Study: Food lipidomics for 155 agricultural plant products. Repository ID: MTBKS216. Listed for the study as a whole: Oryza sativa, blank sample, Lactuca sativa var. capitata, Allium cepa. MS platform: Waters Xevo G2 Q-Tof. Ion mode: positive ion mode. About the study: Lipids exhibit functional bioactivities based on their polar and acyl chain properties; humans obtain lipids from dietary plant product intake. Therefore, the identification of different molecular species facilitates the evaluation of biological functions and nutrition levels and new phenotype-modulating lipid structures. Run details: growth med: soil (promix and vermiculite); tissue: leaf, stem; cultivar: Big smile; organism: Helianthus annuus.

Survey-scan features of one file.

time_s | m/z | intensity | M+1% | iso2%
454 | 579.413 | 7.4e2 | - | -
454 | 1462.986 | 7.3e2 | 44 | -
454 | 692.519 | 7.0e2 | - | -
454 | 717.533 | 4.8e2 | - | -
454 | 268.219 | 4.4e2 | - | -
454 | 907.511 | 4.0e2 | - | -
454 | 204.182 | 3.6e2 | - | -
455 | 177.165 | 1.4e3 | - | -
455 | 149.931 | 1.4e3 | - | -
455 | 391.283 | 1.3e3 | - | -
455 | 758.572 | 1.2e3 | 70 | -
455 | 766.689 | 1.2e3 | - | -
455 | 778.542 | 7.3e2 | - | -
455 | 543.484 | 6.2e2 | - | -
455 | 780.566 | 5.7e2 | - | -
455 | 137.132 | 5.2e2 | - | -
455 | 443.370 | 4.5e2 | - | -
455 | 413.318 | 4.2e2 | - | -
455 | 111.093 | 4.2e2 | - | -
455 | 759.590 | 4.1e2 | - | -
455 | 393.341 | 3.8e2 | - | -
455 | 523.537 | 3.8e2 | - | -
455 | 183.148 | 3.7e2 | - | -
455 | 413.327 | 5.5e2 | - | -
455 | 643.432 | 4.3e2 | - | -
455 | 543.505 | 3.6e2 | - | -
456 | 203.179 | 1.5e3 | - | -
456 | 444.373 | 1.5e3 | - | -
456 | 445.381 | 1.4e3 | - | -
456 | 177.162 | 1.3e3 | - | -
456 | 1465.991 | 7.3e2 | - | -
456 | 686.646 | 7.1e2 | - | -
456 | 782.561 | 6.4e2 | - | -
456 | 872.654 | 6.2e2 | - | -
456 | 754.698 | 6.1e2 | 35 | -
456 | 1061.891 | 4.2e2 | - | -
456 | 169.133 | 3.7e2 | - | -
456 | 1419.016 | 3.6e2 | - | -
457 | 551.431 | 1.4e3 | - | -
457 | 190.958 | 1.2e3 | - | -
